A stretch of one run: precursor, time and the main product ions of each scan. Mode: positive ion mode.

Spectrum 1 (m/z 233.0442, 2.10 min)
63.9258, 6
63.9293, 1
96.0811, 2
121.0649, 2
135.0440, 3
149.0594, 5
177.0547, 23
187.1484, 2
190.0260, 3
205.0495, 100
206.0529, 9
215.1428, 2
233.0443, 22

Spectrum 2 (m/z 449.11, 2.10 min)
85.0289, 5
147.0437, 13
167.0339, 13
179.0338, 38
191.0339, 4
197.0444, 6
205.0497, 7
209.0443, 100
210.0479, 6
219.0652, 6
233.0443, 21
245.0444, 20
247.0596, 4
257.0441, 5
263.0549, 12
275.0546, 10
287.0548, 25
287.0912, 23
288.0588, 3
293.0660, 3
299.0913, 4
311.0912, 3

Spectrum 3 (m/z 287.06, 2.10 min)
64.0096, 4
64.0132, 1
107.0492, 2
119.0491, 3
121.0285, 3
123.0440, 2
147.0440, 65
148.0477, 3
165.0547, 2
167.0338, 100
168.0373, 4
185.0442, 6
193.0490, 2

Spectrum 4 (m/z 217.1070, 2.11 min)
55.0549, 9
73.0289, 1
83.0496, 17
83.0859, 3
85.0653, 4
87.0445, 5
89.0237, 5
89.0602, 9
101.0600, 14
111.0443, 63
112.0476, 3
113.0602, 3
127.0755, 6
129.0547, 6
137.0596, 1
155.0702, 100
156.0736, 6
157.0110, 2
173.0808, 40
174.0840, 2
199.0966, 3
217.1069, 20

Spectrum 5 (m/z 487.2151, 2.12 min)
64.0342, 3
114.0915, 1
203.0523, 2
275.0735, 2
335.0947, 32
336.0977, 3
355.1725, 10
487.2151, 100

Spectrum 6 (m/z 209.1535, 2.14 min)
57.0706, 4
71.0497, 5
81.0704, 4
93.0703, 4
95.0495, 12
95.0859, 2
99.0444, 22
107.0858, 2
109.0650, 100
109.1015, 2
110.0684, 5
111.0807, 3
123.0807, 3
133.1012, 9
135.0804, 5
149.1325, 2
151.1117, 3
153.0910, 18
173.1325, 5
191.1429, 7
203.9383, 4
209.1534, 5

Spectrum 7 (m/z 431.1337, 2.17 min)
63.9975, 5
64.0012, 9
147.0437, 16
179.0337, 23
191.0332, 2
197.0443, 6
205.0493, 49
206.0529, 2
209.0448, 2
219.0660, 2
233.0442, 100
234.0478, 11
245.0442, 11
247.0606, 2
251.0536, 2
257.0440, 2
263.0552, 7
275.0546, 12
293.0651, 4
299.0923, 5
311.0932, 7
353.1005, 4

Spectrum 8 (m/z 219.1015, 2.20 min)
129.0699, 11
131.0853, 24
134.9560, 7
141.0697, 15
150.9509, 6
152.9664, 4
157.0647, 22
158.0719, 6
159.0802, 30
161.0965, 2
169.0646, 14
170.0722, 6
173.1319, 4
174.0675, 47
175.0750, 13
186.0672, 12
189.0908, 100
190.0940, 10
191.1063, 7
192.9624, 9
201.0908, 40
219.1012, 41

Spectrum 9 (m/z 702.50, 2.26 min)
701.4935, 100
702.4965, 87

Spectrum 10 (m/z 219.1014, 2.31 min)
64.0820, 5
129.0699, 14
131.0856, 28
134.9559, 4
141.0698, 13
157.0648, 17
158.0729, 7
159.0805, 30
161.0962, 3
163.0756, 4
169.0648, 14
170.0728, 5
174.0675, 48
175.0750, 11
186.0673, 11
189.0909, 100
190.0943, 8
191.1065, 6
192.9624, 5
201.0909, 42
202.0946, 3
219.1014, 43

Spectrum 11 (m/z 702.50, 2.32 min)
63.7662, 2
63.7700, 4
702.4967, 100

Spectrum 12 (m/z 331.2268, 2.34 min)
105.0701, 31
119.0856, 64
133.1010, 61
145.1010, 69
157.1011, 69
159.1168, 100
169.1013, 36
171.1166, 67
183.1166, 46
195.1169, 32
207.1165, 43
221.1325, 74
223.1481, 35
234.1399, 26
235.1478, 61
237.1633, 38
239.1792, 43
248.1560, 30
263.1792, 94
267.1746, 31
295.2051, 35
313.2160, 43

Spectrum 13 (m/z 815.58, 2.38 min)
814.5773, 96
815.5806, 100

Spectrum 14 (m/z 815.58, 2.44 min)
64.0597, 3
64.0635, 6
84.8681, 1
90.0346, 1
130.8823, 1
326.7605, 1
365.9061, 1
389.1227, 1
528.0822, 1
731.2375, 1
815.5801, 100

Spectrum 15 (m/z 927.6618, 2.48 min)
927.6616, 100

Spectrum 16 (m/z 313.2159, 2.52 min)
107.0858, 19
119.0857, 75
133.1012, 35
145.1011, 100
157.1010, 42
159.1168, 28
169.1011, 21
171.1167, 57
183.1169, 25
185.1323, 20
195.1169, 21
207.1166, 34
209.1323, 27
221.1323, 44
222.1396, 20
223.1480, 48
235.1479, 38
237.1636, 43
248.1557, 23
250.1716, 28
263.1793, 60
295.2054, 19

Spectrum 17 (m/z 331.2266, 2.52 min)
63.9073, 13
69.0704, 15
81.0704, 9
97.0651, 36
99.0806, 9
119.0856, 16
129.0909, 15
133.1012, 29
145.1010, 21
157.1010, 16
159.1167, 13
169.1008, 9
171.1166, 47
183.1167, 17
185.1323, 100
186.1355, 9
195.1164, 9
197.1324, 18
237.1636, 15
268.1819, 13
281.1895, 24
313.2155, 9

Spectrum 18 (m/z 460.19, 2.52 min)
69.0705, 3
96.0812, 5
113.1076, 2
114.0915, 49
115.0951, 3
132.1018, 1
155.0314, 1
165.0889, 1
185.0421, 4
209.1648, 7
226.1918, 2
227.1755, 3
228.1593, 7
229.0682, 5
317.0842, 100
318.0876, 29
319.0892, 3
322.2473, 4
339.2746, 2
341.2427, 2
435.3314, 1
460.1859, 3

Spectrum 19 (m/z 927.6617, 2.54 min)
927.6614, 100

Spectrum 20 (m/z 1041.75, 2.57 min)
1040.7457, 89
1041.7482, 100

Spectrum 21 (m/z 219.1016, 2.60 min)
88.0760, 5
129.0698, 14
131.0853, 33
134.9558, 5
141.0698, 17
145.1011, 7
157.0643, 19
158.0722, 6
159.0802, 34
159.1168, 7
169.0643, 13
170.0714, 5
174.0673, 52
175.0747, 13
186.0674, 11
189.0907, 100
190.0944, 8
191.1061, 6
191.1424, 11
192.9632, 7
201.0905, 38
219.1012, 49

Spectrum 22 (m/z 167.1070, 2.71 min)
69.0706, 8
79.0549, 14
81.0704, 17
84.9602, 10
93.0705, 22
97.0654, 17
105.0701, 9
107.0860, 100
109.0652, 23
113.0601, 10
115.9643, 12
117.9600, 12
121.1014, 33
123.0810, 8
125.0964, 11
131.0858, 9
134.9196, 12
139.1117, 15
142.9674, 12
149.0962, 45
157.0112, 17
167.1069, 35

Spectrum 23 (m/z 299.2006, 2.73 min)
79.0546, 20
81.0703, 100
95.0857, 16
107.0855, 16
119.0856, 28
131.0852, 15
133.1010, 55
149.0958, 15
157.1007, 43
159.1167, 16
169.1013, 18
171.1164, 16
181.1010, 14
183.1166, 96
184.1238, 23
185.1325, 17
187.1115, 35
195.1162, 15
200.1197, 19
237.1636, 16
281.1889, 20
299.2001, 71

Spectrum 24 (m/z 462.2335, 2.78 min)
57.0340, 10
69.0338, 24
69.0703, 7
72.9642, 4
73.0289, 32
85.0289, 41
87.0442, 9
97.0285, 39
109.0649, 26
114.0914, 100
115.0390, 33
127.0389, 5
133.0494, 10
133.1009, 5
151.0742, 5
151.1108, 7
209.1642, 8
228.1589, 11
404.8011, 4

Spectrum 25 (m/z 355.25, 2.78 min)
114.0915, 14
144.9660, 2
151.0751, 2
157.0420, 2
169.9022, 2
211.0946, 2
308.8994, 5
355.2449, 100

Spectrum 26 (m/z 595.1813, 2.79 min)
65.9789, 1
114.0915, 3
119.0490, 5
145.0648, 5
147.0438, 100
148.0472, 4
159.0441, 1
167.0336, 6
179.0336, 4
189.0544, 6
209.0448, 6
233.0445, 4
275.0545, 3
287.0911, 7
299.0898, 1
309.0752, 22
309.1092, 1
310.0785, 1
327.0884, 1
337.0706, 10
457.1273, 8
458.1317, 1

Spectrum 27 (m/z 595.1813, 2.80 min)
91.0547, 1
114.0912, 4
119.0491, 5
145.0647, 6
147.0438, 100
148.0471, 18
159.0433, 1
167.0332, 6
179.0334, 5
189.0541, 7
197.0435, 1
209.0431, 8
233.0436, 4
275.0531, 1
287.0902, 4
299.0904, 1
309.0752, 20
310.0791, 7
337.0698, 7
338.0732, 5
457.1324, 3
458.1308, 2

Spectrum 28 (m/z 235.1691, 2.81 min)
57.0704, 13
81.0701, 11
93.0702, 15
95.0857, 33
105.0698, 23
107.0854, 29
119.0854, 37
133.1011, 34
135.1169, 9
147.1164, 25
161.0961, 9
161.1319, 13
173.1324, 10
175.1485, 13
177.1266, 10
179.1063, 36
189.1637, 54
191.0695, 14
191.1429, 62
199.1478, 26
217.1584, 28
235.1686, 100

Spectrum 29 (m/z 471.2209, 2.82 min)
114.0914, 18
165.0910, 5
228.1585, 4
233.2093, 4
333.0788, 8
335.0952, 20
339.1721, 3
415.3473, 3
434.4105, 3
471.2170, 100

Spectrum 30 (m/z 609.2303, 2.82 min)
112.0962, 4
114.0918, 33
147.0443, 7
228.1592, 10
346.0092, 5
363.1180, 8
379.1156, 5
381.1296, 7
382.1380, 28
383.1443, 7
394.1377, 33
397.1266, 39
412.1484, 100
413.1528, 9
609.2297, 24

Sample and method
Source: Euphorbiaceae
MS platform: Q-Exactive Plus
Preparation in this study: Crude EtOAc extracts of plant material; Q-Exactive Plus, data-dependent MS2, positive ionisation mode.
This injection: method: Q-Exactive Plus, ddMS2, positive mode; extract: ethyl acetate; material: plant crude extract; setting: New Caledonia
Dataset: New Caledonian Euphorbiaceae part1
